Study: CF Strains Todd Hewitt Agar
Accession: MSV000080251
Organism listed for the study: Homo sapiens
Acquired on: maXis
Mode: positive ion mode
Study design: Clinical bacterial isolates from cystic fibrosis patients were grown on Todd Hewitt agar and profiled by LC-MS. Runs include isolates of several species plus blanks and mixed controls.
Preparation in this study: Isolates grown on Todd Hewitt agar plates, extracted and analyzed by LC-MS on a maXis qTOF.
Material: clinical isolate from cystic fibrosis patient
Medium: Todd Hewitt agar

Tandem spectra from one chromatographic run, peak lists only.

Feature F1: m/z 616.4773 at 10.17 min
616.4827/100; 614.4860/26; 614.4139/49; 614.3377/29; 614.0742/33; 613.7318/31; 612.9244/28; 573.3588/40; 539.3880/30; 426.1919/30; 379.2495/27; 347.2236/28; 345.2169/66; 310.2053/27; 304.2022/38; 289.1883/29; 286.2076/31; 286.1818/48; 258.1211/29; 213.0770/71; 199.1371/29; 193.1276/27; 193.0516/27; 178.0941/28; 177.0883/47; 148.0808/27; 133.0838/32; 84.0453/28

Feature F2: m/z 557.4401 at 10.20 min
557.4398/100; 555.4224/61; 554.3525/7; 539.4623/5; 534.2575/6; 517.3646/6; 515.4131/5; 496.9380/7; 496.7830/6; 495.3536/6; 483.3085/5; 478.7393/5; 445.2710/5; 421.3674/7; 409.1782/5; 385.2350/6; 357.3200/7; 310.3105/5; 268.8239/6; 264.0313/5; 219.1327/5; 209.1410/6; 190.1255/7; 184.8937/6; 179.0905/6; 161.0180/7; 141.0685/6; 123.0855/7

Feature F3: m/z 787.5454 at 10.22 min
787.5514/100; 757.0037/7; 728.5263/12; 727.5260/36; 705.5406/23; 593.5584/7; 581.3540/8; 570.3964/7; 492.4385/12; 463.3514/13; 443.2520/18; 420.1658/8; 398.2554/7; 392.2560/8; 381.3405/10; 368.7901/9; 364.2005/7; 351.1961/9; 326.8051/7; 293.3420/7; 278.1609/8; 259.1131/8; 249.1234/8; 217.1056/9; 207.1340/11; 177.1146/8; 169.0934/7; 124.0870/15

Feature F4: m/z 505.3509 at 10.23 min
505.3505/100; 503.4401/13; 503.2827/28; 466.5448/8; 461.3349/6; 457.2764/18; 452.6646/8; 399.2371/8; 395.2500/6; 394.2332/16; 393.2277/28; 372.1648/7; 339.4088/6; 291.3026/8; 281.1027/10; 263.1252/7; 205.1760/7; 202.8816/8; 184.8880/8; 179.1788/7; 164.9212/8; 157.0874/8; 155.1153/8; 149.0311/6; 123.0461/6; 120.0872/7; 108.0924/7; 89.0606/8

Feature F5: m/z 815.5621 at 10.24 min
815.5596/100; 813.5534/16; 723.6542/17; 611.4166/15; 434.3331/15; 413.2387/19; 334.2500/16; 332.2324/18; 331.2294/17; 315.1522/15; 302.2161/17; 291.2212/16; 273.1862/16; 270.1561/18; 261.1714/16; 256.1774/16; 244.1679/34; 243.9436/15; 233.1750/23; 229.1475/16; 215.1428/30; 186.1245/27; 185.1159/18; 175.1358/19; 157.1210/26; 117.0902/32; 115.0779/28; 99.0850/21

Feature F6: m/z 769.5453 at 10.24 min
767.5110/20; 714.4893/31; 713.4674/11; 712.4814/25; 663.4872/14; 606.3907/11; 602.3612/11; 482.3052/15; 477.3227/14; 464.3232/11; 426.2525/12; 421.2555/13; 408.2369/24; 390.2292/12; 352.1777/51; 350.1551/18; 335.1714/11; 334.1648/100; 333.2005/13; 332.1514/25; 316.1588/21; 306.1711/20; 295.1253/13; 288.1605/19; 277.8361/11; 277.1305/11; 244.1503/15; 68.9301/11

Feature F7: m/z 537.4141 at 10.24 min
537.4178/100; 535.3347/18; 516.7332/14; 504.3631/13; 490.8384/15; 410.3987/11; 377.2481/11; 372.1725/11; 355.0774/11; 328.1361/13; 321.1695/10; 299.3064/11; 295.1833/12; 282.8219/12; 282.2814/37; 268.0852/12; 256.1647/12; 255.1598/26; 254.2085/11; 233.9146/11; 221.1508/11; 208.9576/15; 206.1196/10; 195.1422/10; 134.0170/10; 119.0786/15; 105.0349/12; 104.0714/13

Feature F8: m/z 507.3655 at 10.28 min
507.3669/100; 505.3433/9; 502.9117/4; 487.3725/4; 466.3072/3; 466.2128/4; 451.2981/3; 440.3598/4; 427.3379/4; 422.2410/4; 396.2395/11; 395.2441/16; 394.2223/5; 393.2232/8; 381.3392/3; 371.1585/4; 367.2790/5; 316.7272/4; 295.1893/4; 285.8580/4; 283.1163/4; 281.1053/4; 267.1251/5; 199.1298/4; 172.1780/5; 171.1385/5; 155.1049/4; 151.0420/4

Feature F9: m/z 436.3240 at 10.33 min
436.3199/100; 434.4409/6; 434.3415/5; 408.1908/5; 399.3376/7; 397.1453/5; 397.0304/5; 395.3369/5; 381.2667/8; 380.2596/5; 365.2635/4; 357.1557/11; 305.0115/5; 266.1404/6; 262.1587/4; 252.8760/5; 238.1414/5; 221.2070/5; 220.1366/6; 212.2406/7; 204.8088/8; 197.0014/4; 188.9082/5; 184.8876/5; 169.1943/6; 155.0659/6; 149.0204/7; 120.0546/4

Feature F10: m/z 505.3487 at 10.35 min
505.3462/100; 503.2840/49; 497.6870/16; 485.3645/14; 470.3941/11; 469.1489/11; 464.2960/14; 461.2939/11; 459.2851/11; 457.2729/35; 445.3211/13; 437.2311/11; 415.2604/15; 413.0757/12; 399.2437/13; 395.2417/22; 393.2234/98; 381.1916/11; 317.3217/12; 301.1896/12; 281.1012/35; 207.0275/12; 184.9828/11; 183.0628/12; 175.0380/10; 171.1387/12; 134.1017/12; 93.0723/25

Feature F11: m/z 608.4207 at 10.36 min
608.4208/79; 606.4077/100; 605.4023/78; 560.4960/10; 547.3971/28; 545.3798/18; 495.2930/49; 494.2778/23; 493.2775/21; 492.3398/8; 435.2702/16; 434.2670/9; 433.2537/13; 381.1450/8; 321.1313/8; 281.1375/12; 239.0552/9; 228.0904/8; 227.0910/50; 226.0761/15; 225.0752/45; 221.0451/15; 207.0657/26; 179.0717/14; 153.0920/11; 149.0608/11; 133.0644/10; 93.0761/8

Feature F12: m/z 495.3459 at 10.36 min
495.3427/100; 493.2502/13; 472.2974/12; 456.3162/11; 455.3157/24; 454.3564/10; 453.3824/11; 451.2811/10; 384.2209/10; 384.1237/11; 383.2161/27; 378.2360/13; 336.7994/15; 321.1720/12; 301.8075/10; 253.1818/10; 248.2401/11; 243.1393/13; 226.9493/9; 184.8882/13; 182.1199/11; 176.0758/11; 162.0487/10; 143.0825/12; 135.0773/14; 125.1339/10; 121.0626/10; 90.9823/11

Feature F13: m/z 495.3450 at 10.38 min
495.3470/100; 493.4834/14; 493.3245/14; 493.2276/12; 473.3267/14; 471.3264/14; 460.4195/10; 457.3577/16; 454.3527/12; 454.3076/19; 453.3207/12; 452.1055/12; 426.7983/12; 396.3802/17; 385.2197/13; 384.2198/17; 383.2197/25; 379.0100/11; 365.1525/11; 345.1898/12; 323.1455/11; 295.2066/10; 232.9847/11; 184.8830/26; 182.0745/11; 162.9079/16; 153.0595/12; 87.0440/17

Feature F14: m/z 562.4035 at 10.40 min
560.5252/12; 560.4478/9; 560.3859/16; 559.5151/13; 516.3271/16; 515.3218/13; 475.2920/37; 448.2671/12; 420.2380/14; 419.2338/49; 365.1816/20; 364.2129/9; 364.1776/16; 363.2165/9; 363.1729/100; 346.9391/10; 327.3618/9; 327.3340/11; 310.3152/17; 308.1133/30; 307.1118/72; 282.2766/14; 251.0449/26; 232.1381/9; 171.1353/10; 167.2088/9; 162.0515/21; 151.1595/10

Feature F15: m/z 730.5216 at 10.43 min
730.5198/100; 728.4968/13; 727.9870/20; 727.4633/19; 714.2120/12; 704.9767/13; 686.4448/13; 618.3983/19; 605.4127/14; 604.3644/13; 538.3220/13; 512.3726/13; 479.3306/13; 400.2160/13; 340.1819/13; 324.2001/12; 310.2508/13; 305.2430/12; 300.1726/15; 290.1457/13; 256.1638/13; 242.2874/15; 215.1662/13; 203.1472/13; 200.9150/14; 190.9018/13; 151.0761/12; 118.0910/16

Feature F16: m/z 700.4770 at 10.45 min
700.4754/100; 698.9677/13; 698.5131/9; 698.5046/9; 698.4565/7; 697.5155/17; 641.4630/6; 640.4520/10; 592.3326/5; 588.3517/10; 585.3981/10; 584.3958/6; 528.3195/6; 515.3280/5; 513.3218/6; 497.3465/5; 380.2575/6; 377.1935/5; 376.2212/6; 321.1551/6; 320.1510/28; 319.2011/5; 302.1366/6; 268.0978/6; 267.0833/6; 192.9982/5; 170.1106/5; 119.0871/5

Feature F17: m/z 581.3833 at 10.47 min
581.3853/100; 579.3511/8; 540.3276/9; 539.3294/16; 499.3127/7; 498.2807/15; 497.2768/36; 480.9218/7; 470.2774/11; 469.2545/24; 457.2647/6; 442.3654/6; 442.2191/7; 441.2131/8; 357.1331/8; 327.8046/6; 283.1393/6; 282.2744/8; 275.2440/6; 264.1243/14; 227.0936/8; 226.0373/6; 225.1834/6; 201.0000/7; 192.1371/8; 179.0403/7; 149.0965/7; 80.9491/6

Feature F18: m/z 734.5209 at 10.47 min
734.5154/100; 732.5271/30; 730.5296/30; 673.4761/11; 623.3820/10; 622.3882/11; 620.4296/14; 605.4567/14; 604.4528/21; 600.3916/10; 568.2090/10; 563.4220/10; 561.3384/16; 461.3248/10; 453.0025/10; 441.2915/10; 400.9452/13; 380.2112/12; 369.2174/11; 367.2871/10; 357.1553/10; 352.1873/11; 337.1052/14; 285.8284/11; 258.0068/10; 252.1112/10; 242.2882/11; 62.9903/11

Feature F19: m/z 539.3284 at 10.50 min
536.6122/15; 504.4908/12; 499.2802/25; 498.2831/15; 497.2764/47; 441.2737/11; 401.2587/12; 311.2986/14; 300.3086/14; 299.3055/30; 283.2806/37; 282.3341/19; 282.2794/100; 282.1028/12; 281.2938/30; 278.1864/15; 267.1639/12; 258.2297/12; 246.1085/14; 245.8778/11; 208.1329/11; 184.8962/12; 179.1101/12; 175.9676/12; 148.1171/12; 144.0733/15; 136.0771/15; 125.1294/13

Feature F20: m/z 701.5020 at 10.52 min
701.5028/100; 698.9584/10; 698.4653/9; 640.4506/10; 593.3440/8; 590.3878/8; 590.3436/7; 589.3943/8; 570.3713/7; 493.7485/7; 487.3143/7; 486.4475/7; 477.2296/7; 379.2050/10; 378.1707/7; 351.1506/9; 323.1581/7; 320.1486/10; 313.0975/8; 300.9865/8; 291.1199/9; 274.1469/15; 226.9496/9; 224.8879/8; 215.1607/10; 175.1092/8; 139.0735/7; 139.0383/8

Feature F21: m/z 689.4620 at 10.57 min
689.4620/100; 687.4704/7; 686.4983/8; 686.4525/14; 647.3820/6; 646.3765/7; 645.3662/6; 578.3809/5; 577.3314/11; 575.3539/7; 574.4149/5; 574.3291/9; 525.0220/5; 491.2259/5; 469.9601/5; 405.1879/5; 383.1981/5; 309.1309/15; 299.1447/5; 294.1868/5; 281.1827/5; 276.1189/5; 263.1316/11; 235.1291/5; 198.0826/5; 158.0230/5; 136.0382/5; 109.0307/5

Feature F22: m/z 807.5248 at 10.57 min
807.5251/100; 805.6252/9; 805.5119/55; 804.5512/19; 767.0289/9; 717.4374/8; 705.5455/9; 681.4999/10; 635.4187/9; 477.3273/9; 463.3180/9; 411.2043/8; 388.2515/8; 368.1728/8; 367.1745/8; 362.1583/8; 344.1496/8; 315.7417/9; 309.0968/8; 275.1980/10; 275.0908/10; 268.1340/9; 211.0316/12; 176.0657/17; 175.1306/8; 157.1232/10; 133.0888/8; 130.1628/9

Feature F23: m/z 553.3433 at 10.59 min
551.6276/7; 551.4230/5; 551.3518/15; 550.7039/6; 550.6301/30; 500.2995/5; 499.2810/9; 498.2833/49; 497.2802/100; 483.3839/5; 441.2159/11; 421.2215/5; 371.2333/5; 335.2828/7; 326.3235/6; 295.1524/5; 282.2771/7; 273.2393/5; 271.3302/6; 253.0968/6; 247.1895/7; 235.0438/5; 195.0724/6; 190.9024/7; 153.0646/7; 153.0155/7; 142.0906/6; 138.1305/7

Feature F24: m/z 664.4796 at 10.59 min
664.4783/100; 661.4706/20; 661.3680/17; 584.4252/14; 567.3492/14; 552.3525/38; 540.3735/14; 509.3467/16; 508.4157/25; 508.3629/34; 493.3164/18; 420.2444/17; 419.2386/14; 417.2732/14; 396.2362/28; 392.2754/14; 328.2728/14; 312.0471/14; 285.8083/17; 282.3072/17; 261.1295/14; 216.1068/15; 214.1532/16; 189.0611/14; 181.1158/13; 130.1582/16; 107.9684/22; 100.0390/15

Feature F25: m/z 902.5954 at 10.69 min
902.5920/100; 900.5778/18; 899.5916/9; 842.4939/10; 831.4747/8; 825.6039/10; 821.4737/8; 816.0400/8; 814.5203/9; 751.4974/8; 736.5805/8; 730.5287/9; 701.5209/8; 668.4621/10; 588.5587/9; 563.4504/10; 511.2644/9; 463.2512/8; 386.1560/8; 380.7917/11; 325.1923/10; 309.1382/8; 300.0968/8; 280.1560/8; 242.0803/11; 241.1100/11; 177.1139/13; 115.0754/11

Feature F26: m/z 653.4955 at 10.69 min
653.4952/100; 651.4739/22; 650.5180/10; 650.4752/12; 585.4256/16; 583.4338/9; 569.1888/12; 555.3213/8; 538.3219/9; 537.5355/10; 498.2723/10; 484.2043/8; 479.2974/9; 429.0159/8; 400.2358/11; 378.9668/9; 378.3015/13; 371.2634/10; 362.8573/9; 345.2335/9; 290.1457/9; 273.2319/13; 243.9334/9; 242.2782/8; 216.9163/9; 176.0651/11; 174.1448/9; 135.0079/9

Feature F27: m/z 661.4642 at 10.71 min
661.4688/100; 659.4561/16; 553.3558/23; 552.3527/55; 551.3514/11; 551.3173/18; 550.3447/13; 549.3325/10; 547.3406/11; 508.3537/12; 496.3026/13; 493.3426/16; 492.3270/22; 448.3423/12; 441.2241/18; 440.2259/29; 436.2641/13; 390.2557/13; 380.2099/25; 303.3590/10; 288.1504/10; 278.1367/19; 260.1255/10; 228.1720/10; 194.0812/10; 153.9183/11; 105.8998/9; 99.0764/9

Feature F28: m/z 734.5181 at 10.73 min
734.5191/100; 732.5673/19; 731.5703/21; 731.4224/15; 675.5131/19; 674.4991/18; 622.4312/14; 622.3563/15; 563.3713/27; 483.9647/14; 465.2425/14; 445.2672/14; 405.2553/15; 404.2413/15; 404.1955/13; 380.2031/12; 377.1934/13; 376.1693/12; 362.9792/12; 361.1522/14; 348.1832/12; 332.1810/12; 300.1628/17; 226.9496/13; 219.1299/16; 215.1403/12; 205.1471/15; 93.0724/16

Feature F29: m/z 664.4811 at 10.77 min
664.4827/89; 662.4985/100; 662.3188/8; 661.4700/9; 554.3565/13; 553.3998/7; 553.3582/13; 552.4133/6; 552.3531/33; 551.4143/9; 551.3704/16; 550.3738/21; 494.3507/6; 493.3251/7; 492.3420/18; 440.2286/17; 438.2489/13; 380.2141/7; 359.1686/7; 336.1829/7; 334.2040/9; 326.1274/7; 325.1471/6; 288.1235/9; 276.1918/8; 234.1489/8; 225.0734/6; 87.0480/7

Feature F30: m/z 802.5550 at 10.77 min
802.5477/100; 798.5695/16; 784.0973/15; 745.4850/18; 734.5232/33; 719.5056/15; 719.4576/17; 689.4376/24; 688.4760/18; 635.4444/15; 495.2926/16; 470.3488/15; 451.3082/17; 440.2280/18; 421.2579/15; 408.2455/16; 391.3079/18; 338.1669/18; 335.2159/17; 321.2694/18; 311.1173/22; 261.1780/17; 237.1134/27; 200.9525/18; 193.0842/16; 117.0956/15; 115.0780/15; 100.0750/16

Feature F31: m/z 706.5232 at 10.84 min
706.5224/100; 704.5229/13; 704.4594/8; 703.5108/25; 702.5057/24; 646.4678/9; 646.3634/7; 645.4662/14; 636.4556/11; 607.3935/7; 595.4058/14; 594.4022/49; 591.3876/8; 590.3851/10; 550.4276/6; 549.3949/8; 482.2762/22; 481.2474/9; 418.2622/12; 371.1478/7; 370.1448/9; 352.1351/11; 324.1415/13; 308.1485/8; 306.1311/7; 288.1248/7; 260.1327/10; 87.0439/11

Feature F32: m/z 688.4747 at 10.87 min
688.4747/100; 686.9708/10; 686.5035/22; 686.4463/10; 685.5674/9; 685.5195/12; 633.4383/13; 626.4279/13; 576.3871/16; 576.3481/10; 506.0182/9; 481.2948/9; 466.2290/9; 464.2325/12; 425.0717/10; 419.3123/9; 386.2181/8; 373.2644/8; 355.1730/10; 337.1805/11; 332.2126/13; 296.1845/9; 275.8930/9; 269.1754/9; 249.1331/8; 242.7640/9; 171.0654/10; 158.9608/10

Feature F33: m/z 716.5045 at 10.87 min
716.5065/100; 703.4055/14; 702.4034/12; 660.4419/12; 603.3875/17; 577.5182/24; 437.2067/22; 392.2922/21; 391.2834/57; 391.2062/13; 386.0657/12; 368.2043/12; 336.2213/17; 335.2185/65; 312.0422/11; 287.1765/11; 267.0771/20; 243.9424/13; 239.0898/13; 232.1806/14; 223.0635/12; 211.0959/17; 198.0844/12; 179.0316/13; 178.0939/14; 151.0727/19; 139.0403/12; 138.0622/12

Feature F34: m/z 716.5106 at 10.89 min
716.5108/100; 659.4416/7; 587.4265/6; 523.3867/6; 520.3643/7; 519.4417/6; 519.3615/8; 424.2673/6; 392.2905/9; 391.2850/17; 386.2397/7; 355.2037/6; 353.9273/6; 337.2035/6; 336.2262/16; 336.0432/7; 335.2206/40; 322.2118/16; 294.1300/6; 279.1561/6; 271.7718/6; 267.0909/10; 239.0912/10; 216.9282/8; 216.7497/6; 208.1446/7; 166.0964/6; 121.0539/6

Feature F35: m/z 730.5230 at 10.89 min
730.5212/100; 728.5057/30; 727.9744/9; 727.6523/5; 726.4945/5; 704.4390/5; 647.4600/5; 618.3937/7; 616.3682/5; 545.3513/5; 504.4733/5; 503.2506/5; 500.4050/5; 399.2505/6; 390.9526/5; 375.2881/5; 306.1399/6; 297.1387/9; 293.1674/5; 292.1608/6; 279.0833/11; 275.1446/5; 255.0817/7; 247.1483/5; 237.0735/14; 181.0832/5; 176.0626/5; 157.1243/6

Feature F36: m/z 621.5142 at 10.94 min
619.5886/29; 619.5020/37; 618.5927/8; 555.5181/11; 554.5145/20; 553.5129/76; 553.1091/8; 540.4595/8; 508.4285/10; 507.4438/11; 481.4722/11; 469.2056/11; 395.2849/9; 390.9488/9; 364.2648/8; 360.2538/12; 354.2750/9; 315.2522/8; 314.2526/20; 313.2491/100; 278.2117/8; 276.8968/9; 262.1967/8; 245.2127/8; 244.1398/8; 190.1648/9; 159.0007/9; 138.1211/10

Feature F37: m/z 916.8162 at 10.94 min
916.8163/100; 914.7994/9; 913.8412/7; 911.8286/10; 856.8039/8; 855.8135/7; 853.2294/7; 776.3320/8; 742.6164/8; 557.5224/7; 553.5161/11; 534.3941/7; 493.3892/6; 428.9959/7; 417.3078/7; 390.2847/6; 381.2645/7; 379.2756/7; 378.2703/10; 358.2716/9; 352.9628/7; 346.3492/9; 315.2705/10; 312.1212/7; 309.8191/8; 238.2149/7; 195.1901/8; 118.1108/11

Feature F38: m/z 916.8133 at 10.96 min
916.8124/100; 914.8083/9; 914.6399/6; 912.8646/5; 857.7866/8; 856.7772/9; 855.7817/8; 750.6494/5; 749.7173/7; 596.4802/5; 555.5067/8; 553.4959/8; 507.0074/5; 476.1984/5; 465.4654/6; 463.9996/6; 441.3832/5; 380.2767/5; 379.2864/6; 376.2531/5; 323.2125/5; 259.2328/5; 235.2442/7; 228.1749/5; 217.0813/6; 215.1931/5; 203.1720/5; 87.0649/6

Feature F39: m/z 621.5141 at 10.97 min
621.5145/26; 619.5811/47; 619.5072/100; 577.5121/21; 574.4958/17; 573.4947/24; 554.5076/24; 553.5141/40; 507.4349/28; 498.4087/15; 437.3409/15; 425.3748/16; 425.0387/15; 416.3364/15; 407.3556/15; 341.1474/16; 332.0470/16; 315.2416/17; 313.2527/92; 279.2102/17; 264.2572/21; 263.2556/26; 249.1883/16; 235.1131/22; 198.9042/16; 185.9413/17; 151.1142/16; 105.0250/16

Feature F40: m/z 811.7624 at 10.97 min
811.7532/100; 809.7927/32; 795.7442/24; 756.7192/31; 745.7225/22; 731.1304/27; 701.5676/22; 680.6254/41; 671.6561/24; 623.5260/37; 519.4517/22; 497.4814/22; 464.4041/24; 463.4052/23; 430.3904/21; 379.2280/21; 362.2402/48; 333.2654/22; 320.2598/33; 320.2242/22; 318.1960/26; 316.2008/21; 316.0363/22; 306.1758/21; 286.1999/21; 281.1637/22; 258.0852/21; 177.9768/22

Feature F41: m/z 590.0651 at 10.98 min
590.0689/28; 588.5529/71; 587.5495/100; 587.4704/9; 521.4880/9; 475.2953/9; 460.3443/9; 451.3114/9; 445.3932/8; 435.9662/8; 421.0741/10; 419.2364/13; 409.2631/11; 366.0155/8; 351.2327/8; 327.8799/8; 321.1654/8; 275.0988/10; 269.9955/10; 269.8682/8; 244.2476/8; 228.7350/8; 215.1753/10; 190.0133/9; 185.1102/10; 162.0488/8; 115.0735/8; 90.9786/8

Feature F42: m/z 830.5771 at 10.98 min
830.5759/100; 828.5552/26; 828.1151/9; 771.5917/10; 733.9893/10; 601.0635/12; 473.9413/11; 472.9983/9; 439.2890/9; 404.3155/10; 392.1711/10; 391.2943/10; 389.1903/10; 370.0541/9; 334.1667/12; 307.1777/9; 281.1057/10; 276.0921/11; 255.1027/11; 249.1088/10; 243.8501/10; 229.1351/9; 222.0856/9; 203.1249/10; 200.1328/11; 190.1230/11; 133.1139/12; 87.0493/9

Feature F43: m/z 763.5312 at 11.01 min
763.5367/100; 761.5121/67; 761.3985/15; 761.3249/15; 760.5317/18; 759.5365/14; 727.9976/13; 650.4052/12; 603.3914/13; 578.4480/15; 553.3996/13; 479.3366/13; 334.1446/12; 299.1482/15; 282.1369/14; 277.1803/16; 262.0106/14; 261.1682/20; 253.2237/16; 253.0023/14; 245.1217/13; 237.1546/12; 229.1445/13; 209.1473/15; 209.1214/13; 178.1186/12; 133.0889/22; 79.0662/15

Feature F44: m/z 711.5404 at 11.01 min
711.5408/100; 709.5200/31; 709.4581/24; 708.5190/40; 672.4603/22; 664.4498/63; 663.4453/35; 647.4401/20; 607.3855/27; 480.3556/23; 424.2660/36; 368.1985/21; 336.1429/25; 315.0354/20; 314.1542/21; 306.1303/20; 299.1104/35; 294.1465/24; 276.1270/20; 239.0895/30; 237.0768/22; 233.1095/23; 222.1661/20; 215.1436/23; 199.1135/20; 186.1315/22; 123.0461/23; 84.9666/24

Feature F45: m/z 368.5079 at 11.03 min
365.4164/19; 356.3708/25; 350.4171/26; 325.4003/18; 324.3993/100; 317.2406/19; 258.3228/15; 256.3200/18; 218.2497/26; 212.1166/14; 184.9269/21; 183.2222/48; 176.1021/20; 175.2035/38; 144.1701/38; 142.1885/40; 125.9865/39; 93.0874/24

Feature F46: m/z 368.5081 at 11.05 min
366.1509/39; 349.4013/42; 324.3959/84; 317.1916/64; 283.8086/41; 269.0443/35; 256.3141/100; 197.9309/47; 188.1204/46; 183.2250/52; 168.1319/47; 163.0359/40; 114.1181/50; 88.0977/67

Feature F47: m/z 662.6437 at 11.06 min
662.6457/100; 659.6423/6; 658.6317/5; 602.5920/6; 554.5057/5; 550.4966/15; 511.6696/7; 478.4285/8; 449.3970/8; 448.4035/5; 420.4631/5; 420.4047/8; 370.8949/5; 369.3344/6; 337.2432/8; 336.2856/6; 336.2540/6; 296.2578/5; 259.2361/4; 199.1467/5; 197.1318/5; 191.0715/5; 186.1703/5; 185.1761/5; 133.0153/5; 105.0298/9; 101.0842/4; 81.0907/7

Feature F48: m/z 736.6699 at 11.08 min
736.6681/81; 734.6627/49; 734.0769/7; 733.6492/52; 732.6885/14; 675.6302/15; 673.6545/10; 624.5195/8; 561.4677/11; 518.3353/7; 499.3921/8; 420.3711/7; 299.2039/7; 297.1689/10; 257.1619/28; 241.1485/8; 240.1511/9; 239.1461/100; 238.1286/11; 237.1304/23; 236.1456/10; 234.1974/13; 222.1379/8; 211.1448/10; 195.1155/7; 194.1364/7; 193.1291/10; 153.0886/7

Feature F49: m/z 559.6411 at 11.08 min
559.6440/100; 557.5627/13; 556.5569/10; 556.4584/8; 532.5308/9; 515.4397/11; 491.1184/8; 483.0799/8; 447.4119/8; 433.0832/8; 432.4380/8; 430.8518/9; 418.3856/8; 366.6943/9; 364.3263/8; 307.1763/12; 284.9915/8; 253.0136/9; 174.0475/9; 159.1546/10; 159.0017/9; 149.0203/9; 147.9495/9; 140.0793/8; 115.1012/8; 109.1254/9; 83.1026/9; 82.0926/11

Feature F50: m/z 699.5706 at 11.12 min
699.5688/100; 697.7667/2; 695.6780/2; 694.3311/2; 692.2162/2; 682.4484/2; 679.5845/2; 678.6089/2; 646.5179/6; 645.5081/10; 633.5493/2; 591.4963/2; 590.9443/2; 590.4311/2; 589.4299/3; 561.8824/2; 552.3283/2; 538.4645/2; 403.3496/2; 400.1656/2; 378.3971/2; 308.2602/2; 227.0010/4; 216.9723/2; 205.1922/2; 187.1145/9; 134.0462/2; 115.1393/2

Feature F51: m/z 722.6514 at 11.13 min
720.4623/11; 718.6628/12; 685.5995/14; 679.6039/12; 678.5798/21; 677.5801/36; 677.5026/11; 623.5264/13; 621.5123/39; 603.5021/15; 498.4023/13; 471.3569/10; 453.4447/11; 336.2159/12; 309.2244/10; 308.2195/22; 295.2038/16; 294.1994/100; 266.1972/15; 249.2358/13; 248.1809/24; 231.1460/10; 227.0004/19; 218.2314/10; 216.9707/20; 164.1464/10; 159.0013/16; 146.0906/11
